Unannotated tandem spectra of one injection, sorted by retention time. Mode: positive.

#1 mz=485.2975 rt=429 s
89.062 15
121.066 24
133.088 25
147.076 9
165.093 10
166.092 6
177.117 14
247.208 15
333.192 6
401.169 13
419.183 23
437.198 10
460.280 7
481.266 6
482.282 23
482.788 20
483.311 6
485.295 100

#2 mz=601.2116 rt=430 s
89.061 1
133.086 2
177.116 1
233.081 17
234.086 3
261.114 2
261.225 1
365.139 5
381.098 23
382.105 4
383.101 1
479.173 5
480.181 1
599.361 2
599.419 1
601.211 100

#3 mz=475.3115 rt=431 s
89.063 5
133.088 3
177.117 2
245.061 2
251.079 4
277.096 3
333.196 3
365.149 3
371.219 2
431.160 3
433.196 3
449.171 3
450.792 3
451.205 2
472.302 20
472.804 17
473.348 78
475.310 100

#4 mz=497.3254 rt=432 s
85.105 1
89.063 2
133.091 2
177.115 2
221.138 1
241.220 2
289.169 1
415.188 2
433.198 5
451.209 4
472.309 1
472.805 1
494.318 12
494.820 8
495.289 5
495.321 7
497.324 100

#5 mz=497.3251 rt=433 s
89.061 3
133.090 4
144.076 2
177.112 4
218.105 1
241.221 1
251.084 1
277.099 2
319.209 1
433.199 5
451.214 3
463.261 1
472.302 2
473.310 1
494.316 15
494.818 13
495.323 5
497.324 100

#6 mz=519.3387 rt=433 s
89.060 2
133.087 4
144.079 3
177.113 2
449.173 3
451.172 3
471.190 2
474.185 1
516.330 15
516.384 2
516.831 10
517.377 44
519.338 100

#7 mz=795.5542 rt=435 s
793.533 2
795.553 100

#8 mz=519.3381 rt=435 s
89.061 2
133.088 3
165.091 1
177.116 3
251.088 1
277.095 1
431.156 1
447.181 1
448.175 1
449.172 5
451.175 2
453.170 1
472.186 2
474.190 3
516.329 10
516.829 9
517.378 29
519.338 100

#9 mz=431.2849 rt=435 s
71.087 3
89.061 9
133.087 9
163.031 4
207.057 7
233.076 4
251.081 7
277.103 12
321.122 3
365.149 4
406.769 5
428.275 46
428.778 47
429.324 100
429.775 4
431.285 82

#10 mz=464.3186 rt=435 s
85.104 19
89.061 66
133.088 75
177.115 38
251.085 16
283.184 15
309.104 14
333.192 17
375.208 18
377.189 20
415.188 69
416.187 18
433.198 100
434.200 44
435.175 14
451.210 41
452.215 16
461.290 27

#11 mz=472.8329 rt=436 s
89.062 99
133.089 100
144.079 45
149.063 19
177.111 34
233.074 20
251.084 31
333.198 25
448.165 21
449.169 29
450.287 38
450.787 21
470.788 20
471.320 42

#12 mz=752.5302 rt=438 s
749.515 2
752.530 100

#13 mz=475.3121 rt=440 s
89.061 7
102.070 2
117.093 2
124.081 2
133.087 5
144.078 2
177.113 3
251.080 3
277.096 2
333.191 2
377.220 2
449.166 2
450.289 2
472.301 23
472.804 19
473.349 50
473.811 2
475.311 100

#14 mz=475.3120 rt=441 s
87.046 2
89.062 6
133.087 7
251.083 5
277.099 2
333.193 2
449.167 3
450.290 3
472.302 33
472.804 25
473.352 67
475.311 100

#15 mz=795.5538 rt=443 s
795.553 100

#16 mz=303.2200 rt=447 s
71.015 17
89.026 100
145.088 17
149.049 10
179.003 5
207.015 7
249.045 6

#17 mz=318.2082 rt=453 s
105.036 13
106.039 7
149.062 21
150.066 19
161.064 16
163.030 20
181.038 12
183.079 16
189.046 8
205.096 14
207.056 30
225.066 7
227.107 21
233.073 20
251.083 41
277.100 28
296.195 11
318.210 100

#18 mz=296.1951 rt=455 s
119.003 5
137.013 6
148.059 8
161.068 29
163.031 22
181.039 18
183.078 32
189.043 12
205.093 21
207.058 54
225.062 6
233.071 24
234.078 5
251.083 60
252.087 7
275.189 5
277.097 32
296.196 100

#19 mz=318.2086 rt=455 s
105.035 11
106.038 11
139.053 9
145.015 8
149.061 49
150.065 26
161.070 20
163.032 12
181.042 13
189.045 12
205.095 16
207.057 26
227.106 13
233.070 19
251.082 36
277.098 31
296.197 12
318.210 100

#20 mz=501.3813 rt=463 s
397.175 1
415.185 3
433.198 6
434.206 1
435.202 1
441.320 1
443.342 1
451.208 3
452.212 1
459.299 1
498.282 2
499.283 1
499.319 1
499.373 10
501.381 100

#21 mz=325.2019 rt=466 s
184.209 20
186.223 100
187.227 8
251.081 5
325.201 46

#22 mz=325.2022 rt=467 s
109.105 6
183.081 6
184.207 11
186.223 100
187.226 16
225.065 6
325.204 38

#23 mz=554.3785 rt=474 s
133.090 1
175.136 2
551.325 2
551.370 5
552.371 2
554.375 100

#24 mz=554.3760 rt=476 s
163.077 2
223.133 2
551.368 5
551.870 3
552.365 2
554.376 100

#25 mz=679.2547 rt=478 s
337.107 57
338.110 8
365.139 100
366.143 24
367.147 5
677.487 74

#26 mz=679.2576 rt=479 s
337.108 47
338.113 10
365.138 93
366.143 21
677.486 100

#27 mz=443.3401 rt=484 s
179.074 5
315.100 6
389.175 8
441.326 16
443.339 100

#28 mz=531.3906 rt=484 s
233.113 3
431.272 4
529.377 26
531.390 100

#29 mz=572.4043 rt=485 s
117.094 20
133.089 8
175.135 16
261.113 46
331.213 13
337.105 100
338.113 17
365.141 26
447.306 8
505.338 8
569.402 26
570.371 8

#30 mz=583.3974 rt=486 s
117.092 2
133.086 2
267.160 3
558.014 2
580.320 2
580.378 3
580.891 3
581.280 2
581.385 3
583.397 100

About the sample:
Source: Homo sapiens
Acquired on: maXis
Study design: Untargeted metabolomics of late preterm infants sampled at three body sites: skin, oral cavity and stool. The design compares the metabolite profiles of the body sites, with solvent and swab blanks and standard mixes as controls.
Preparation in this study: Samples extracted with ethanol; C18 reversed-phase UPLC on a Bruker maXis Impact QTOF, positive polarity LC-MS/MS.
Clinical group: healthy late preterm infant
Material: skin swab
Method: C18 RP-UPLC maXis Impact positive mode
Accession: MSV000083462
